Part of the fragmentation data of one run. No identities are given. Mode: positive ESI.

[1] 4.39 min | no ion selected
#,m/z,Relative intensity (%)
1,736.449,7
2,734.468,4
3,731.331,5
4,730.437,12
5,722.371,4
6,710.482,4
7,709.468,10
8,708.457,27
9,706.447,4
10,682.462,7
11,681.459,7
12,680.373,20
13,655.393,5
14,654.390,5
15,652.482,6
16,651.470,8
17,633.477,6
18,628.431,5
19,627.461,32
20,626.361,100
21,513.221,4
22,480.259,17

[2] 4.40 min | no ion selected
#,m/z,Relative intensity (%)
1,736.451,10
2,733.503,4
3,731.405,5
4,730.373,11
5,710.447,4
6,709.451,11
7,708.477,27
8,706.442,6
9,683.469,4
10,682.430,11
11,681.418,9
12,680.519,25
13,654.379,6
14,652.334,5
15,651.495,6
16,637.415,4
17,633.398,4
18,628.515,4
19,627.393,41
20,626.382,100
21,513.159,6
22,480.274,14

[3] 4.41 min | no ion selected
#,m/z,Relative intensity (%)
1,737.508,4
2,736.457,9
3,731.432,7
4,730.414,11
5,710.434,4
6,709.466,13
7,708.466,24
8,706.369,7
9,682.448,8
10,681.411,9
11,680.386,27
12,654.430,7
13,652.457,4
14,651.464,8
15,649.434,4
16,637.426,5
17,633.508,5
18,628.416,7
19,627.356,35
20,626.375,100
21,513.211,9
22,480.283,15

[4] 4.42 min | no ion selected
#,m/z,Relative intensity (%)
1,816.540,4
2,737.571,5
3,736.453,8
4,733.505,5
5,731.465,4
6,730.414,12
7,710.461,5
8,709.432,11
9,708.466,29
10,706.438,5
11,682.507,9
12,681.414,11
13,680.405,30
14,655.471,4
15,654.366,9
16,651.492,7
17,633.450,6
18,628.418,7
19,627.376,45
20,626.367,100
21,513.211,8
22,480.253,17

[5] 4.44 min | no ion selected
#,m/z,Relative intensity (%)
1,737.503,4
2,736.454,9
3,734.518,7
4,731.384,5
5,730.448,13
6,710.515,6
7,709.412,11
8,708.476,25
9,706.376,4
10,683.438,4
11,682.361,8
12,681.493,11
13,680.432,20
14,654.326,6
15,652.395,4
16,651.399,9
17,628.467,6
18,627.370,40
19,626.355,100
20,513.194,7
21,481.225,4
22,480.306,16

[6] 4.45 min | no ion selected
#,m/z,Relative intensity (%)
1,736.495,8
2,734.378,5
3,731.356,5
4,730.376,8
5,710.467,5
6,709.444,9
7,708.457,21
8,706.448,6
9,682.424,10
10,681.456,14
11,680.392,32
12,655.420,4
13,654.378,7
14,652.474,5
15,651.405,11
16,637.302,6
17,633.494,4
18,628.400,6
19,627.325,37
20,626.351,100
21,513.221,6
22,480.401,20

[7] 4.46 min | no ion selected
#,m/z,Relative intensity (%)
1,737.517,4
2,736.461,7
3,733.536,4
4,731.461,6
5,730.393,12
6,710.521,4
7,709.408,11
8,708.440,23
9,706.486,6
10,682.423,6
11,681.357,5
12,680.408,20
13,654.344,4
14,652.413,6
15,651.438,7
16,649.494,3
17,633.399,4
18,628.399,7
19,627.352,36
20,626.367,100
21,513.222,8
22,480.322,13

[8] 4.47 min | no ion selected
#,m/z,Relative intensity (%)
1,816.544,5
2,737.613,5
3,736.483,10
4,733.575,5
5,730.489,10
6,709.444,13
7,708.481,26
8,707.404,5
9,683.464,6
10,682.411,8
11,681.406,19
12,680.407,36
13,654.403,6
14,652.459,5
15,651.420,10
16,637.415,7
17,633.396,4
18,628.313,6
19,627.400,35
20,626.392,100
21,513.268,12
22,480.348,18

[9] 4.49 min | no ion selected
#,m/z,Relative intensity (%)
1,816.490,5
2,737.517,4
3,736.398,10
4,731.348,5
5,730.425,13
6,710.449,5
7,709.471,11
8,708.442,28
9,707.416,4
10,706.438,4
11,683.438,4
12,682.421,5
13,681.414,11
14,680.417,24
15,654.388,5
16,651.382,8
17,649.442,5
18,628.356,6
19,627.340,33
20,626.360,100
21,513.146,5
22,480.282,17

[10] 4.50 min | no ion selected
#,m/z,Relative intensity (%)
1,736.508,10
2,734.508,4
3,732.391,5
4,731.401,6
5,730.410,12
6,722.579,3
7,710.495,5
8,709.534,13
9,708.442,32
10,706.499,5
11,682.455,14
12,681.478,9
13,680.384,31
14,654.410,6
15,652.415,5
16,651.452,9
17,633.375,5
18,628.318,8
19,627.392,32
20,626.356,100
21,513.242,8
22,480.333,12

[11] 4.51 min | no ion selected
#,m/z,Relative intensity (%)
1,816.523,4
2,737.458,5
3,736.478,9
4,734.471,5
5,731.376,6
6,730.448,13
7,710.453,6
8,709.437,14
9,708.422,28
10,706.463,7
11,682.538,9
12,681.449,10
13,680.414,24
14,654.405,7
15,652.369,5
16,651.432,6
17,633.401,5
18,628.438,9
19,627.365,30
20,626.360,100
21,513.207,8
22,480.307,16

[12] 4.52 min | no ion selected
#,m/z,Relative intensity (%)
1,736.503,6
2,733.439,3
3,731.432,6
4,730.421,11
5,726.460,4
6,710.440,4
7,709.408,10
8,708.437,23
9,706.427,5
10,682.429,9
11,681.416,9
12,680.416,23
13,654.431,6
14,652.439,4
15,651.461,6
16,637.416,4
17,633.427,3
18,628.367,7
19,627.380,33
20,626.378,100
21,513.226,5
22,480.315,16

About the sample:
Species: Mus musculus
Acquired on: TSQ Altis
Preparation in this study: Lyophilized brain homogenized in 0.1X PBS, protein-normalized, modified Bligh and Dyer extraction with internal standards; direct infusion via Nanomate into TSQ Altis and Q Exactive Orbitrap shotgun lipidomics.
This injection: treatment: control diet (OpenStandard Diet); material: cerebrum (brain); sample source: Cerebrum; chromatography: None (Direct infusion)
Project: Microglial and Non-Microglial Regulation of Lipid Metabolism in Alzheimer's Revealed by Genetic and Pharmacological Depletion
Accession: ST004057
